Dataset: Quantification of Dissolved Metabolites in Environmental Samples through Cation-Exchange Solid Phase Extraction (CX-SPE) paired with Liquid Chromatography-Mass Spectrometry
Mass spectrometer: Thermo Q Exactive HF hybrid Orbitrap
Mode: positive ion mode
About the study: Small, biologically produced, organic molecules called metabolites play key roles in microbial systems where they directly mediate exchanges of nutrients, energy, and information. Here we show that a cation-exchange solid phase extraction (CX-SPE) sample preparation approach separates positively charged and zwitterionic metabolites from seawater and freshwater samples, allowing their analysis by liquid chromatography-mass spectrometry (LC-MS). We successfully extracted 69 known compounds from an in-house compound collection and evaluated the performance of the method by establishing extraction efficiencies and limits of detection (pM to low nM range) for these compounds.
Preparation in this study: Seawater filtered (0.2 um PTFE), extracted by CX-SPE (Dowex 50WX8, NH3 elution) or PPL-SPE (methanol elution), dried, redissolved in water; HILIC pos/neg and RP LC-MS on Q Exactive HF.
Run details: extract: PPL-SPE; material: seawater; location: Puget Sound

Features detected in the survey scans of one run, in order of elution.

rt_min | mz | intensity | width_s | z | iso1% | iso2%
6.33 | 94.053 | 1.8e4 | 7 | - | - | -
6.35 | 164.107 | 2.2e4 | 89 | - | - | -
6.35 | 167.081 | 1.9e4 | 9 | - | - | -
6.35 | 399.972 | 1.8e4 | 13 | - | - | -
6.35 | 238.144 | 1.7e4 | 6 | - | - | -
6.36 | 240.123 | 1.8e4 | 18 | - | - | -
6.36 | 304.175 | 1.7e4 | 12 | - | - | -
6.38 | 388.196 | 2.0e4 | 12 | - | - | -
6.38 | 279.159 | 2.0e4 | 33 | - | - | -
6.38 | 137.082 | 2.0e4 | 16 | - | - | -
6.40 | 195.027 | 9.8e4 | 29 | - | - | -
6.40 | 172.169 | 2.1e4 | 26 | - | - | -
6.40 | 108.081 | 1.9e4 | 43 | - | - | -
6.40 | 212.164 | 1.6e4 | 18 | - | - | -
6.41 | 164.118 | 1.8e4 | 25 | - | - | -
6.43 | 280.121 | 3.0e4 | 191 | - | - | -
6.43 | 100.051 | 1.7e4 | 10 | - | - | -
6.43 | 256.263 | 1.5e4 | 8 | - | - | -
6.44 | 126.077 | 3.9e4 | 6 | - | - | -
6.44 | 151.032 | 2.0e4 | 31 | - | - | -
6.44 | 251.985 | 1.9e4 | 15 | - | - | -
6.44 | 152.107 | 1.6e4 | 8 | - | - | -
6.44 | 150.091 | 1.6e4 | 6 | - | - | -
6.44 | 189.066 | 1.5e4 | 7 | - | - | -
6.44 | 267.134 | 1.5e4 | 11 | - | - | -
6.46 | 239.102 | 1.9e4 | 8 | - | - | -
6.46 | 445.667 | 1.8e4 | 13 | - | - | -
6.46 | 140.118 | 1.8e4 | 6 | - | - | -
6.46 | 89.060 | 1.8e4 | 15 | - | - | -
6.46 | 220.169 | 1.7e4 | 7 | - | - | -
6.46 | 82.049 | 1.6e4 | 9 | - | - | -
6.46 | 182.118 | 1.6e4 | 17 | - | - | -
6.46 | 467.146 | 1.5e4 | 12 | - | - | -
6.47 | 224.100 | 2.5e4 | 107 | - | - | -
6.47 | 113.060 | 2.5e4 | 60 | - | - | -
6.47 | 164.093 | 2.5e4 | 23 | - | - | -
6.47 | 61.061 | 2.2e4 | 17 | - | - | -
6.47 | 245.095 | 1.7e4 | 4 | - | - | -
6.49 | 264.159 | 3.0e4 | 36 | - | - | -
6.49 | 200.128 | 2.0e4 | 4 | - | - | -
6.49 | 85.040 | 2.0e4 | 46 | - | - | -
6.49 | 216.066 | 1.6e4 | 9 | - | - | -
6.50 | 141.066 | 2.0e4 | 38 | - | - | -
6.50 | 275.103 | 1.8e4 | 23 | - | - | -
6.50 | 316.175 | 1.7e4 | 32 | - | - | -
6.50 | 179.064 | 1.6e4 | 10 | - | - | -
6.50 | 279.134 | 1.6e4 | 7 | - | - | -
6.52 | 98.060 | 2.2e4 | 62 | - | - | -
6.54 | 170.129 | 1.6e4 | 9 | - | - | -
6.55 | 416.214 | 2.3e4 | 9 | - | - | -
6.55 | 135.044 | 2.1e4 | 39 | - | - | -
6.55 | 145.985 | 1.9e4 | 26 | - | - | -
6.55 | 209.092 | 1.8e4 | 8 | - | - | -
6.55 | 181.170 | 1.7e4 | 11 | - | - | -
6.55 | 168.077 | 1.7e4 | 11 | - | - | -
6.57 | 336.147 | 3.3e4 | 88 | - | - | -
6.57 | 242.284 | 1.9e4 | 10 | - | - | -
6.57 | 335.159 | 1.7e4 | 24 | - | - | -
6.58 | 127.061 | 2.3e4 | 29 | - | - | -
6.58 | 245.113 | 1.9e4 | 19 | - | - | -
6.61 | 153.066 | 2.4e4 | 29 | - | - | -
6.61 | 254.139 | 2.1e4 | 8 | - | - | -
6.61 | 167.118 | 1.8e4 | 5 | - | - | -
6.61 | 506.224 | 1.6e4 | 8 | - | - | -
6.63 | 185.165 | 7.4e4 | 35 | - | - | -
6.63 | 330.059 | 5.9e4 | 22 | - | - | -
6.63 | 251.102 | 3.2e4 | 22 | - | - | -
6.63 | 154.050 | 2.5e4 | 27 | - | - | -
6.63 | 152.070 | 1.8e4 | 6 | - | - | -
6.63 | 314.179 | 1.8e4 | 16 | - | - | -
6.65 | 126.077 | 3.3e4 | 10 | - | - | -
6.65 | 183.077 | 3.3e4 | 18 | - | - | -
6.65 | 227.183 | 2.3e4 | 17 | - | - | -
6.65 | 264.123 | 2.2e4 | 29 | - | - | -
6.65 | 278.138 | 1.8e4 | 20 | - | - | -
6.65 | 300.144 | 1.7e4 | 7 | - | - | -
6.65 | 220.169 | 1.5e4 | 6 | - | - | -
6.66 | 261.160 | 2.6e4 | 41 | - | - | -
6.66 | 211.107 | 2.4e4 | 8 | - | - | -
6.66 | 330.154 | 2.0e4 | 17 | - | - | -
6.66 | 256.155 | 1.7e4 | 10 | - | - | -
6.66 | 242.139 | 1.6e4 | 7 | - | - | -
6.68 | 87.092 | 1.0e5 | 4 | - | - | -
6.68 | 207.124 | 2.5e4 | 23 | - | - | -
6.68 | 168.065 | 2.3e4 | 56 | - | - | -
6.68 | 210.185 | 2.2e4 | 23 | - | - | -
6.68 | 130.061 | 2.1e4 | 6 | - | - | -
6.69 | 371.327 | 2.3e4 | 11 | - | - | -
6.69 | 253.118 | 1.9e4 | 7 | - | - | -
6.69 | 245.149 | 1.9e4 | 23 | - | - | -
6.69 | 477.226 | 1.6e4 | 8 | - | - | -
6.71 | 505.221 | 6.0e4 | 88 | - | - | -
6.71 | 157.170 | 5.3e4 | 71 | - | - | -
6.71 | 371.228 | 2.6e4 | 75 | - | - | -
6.71 | 388.196 | 1.9e4 | 31 | - | - | -
6.71 | 147.080 | 1.9e4 | 10 | - | - | -
6.72 | 438.178 | 3.4e4 | 51 | - | - | -
6.72 | 126.086 | 2.9e4 | 282 | - | - | -
6.72 | 266.138 | 2.2e4 | 16 | - | - | -
6.72 | 137.071 | 2.1e4 | 18 | - | - | -
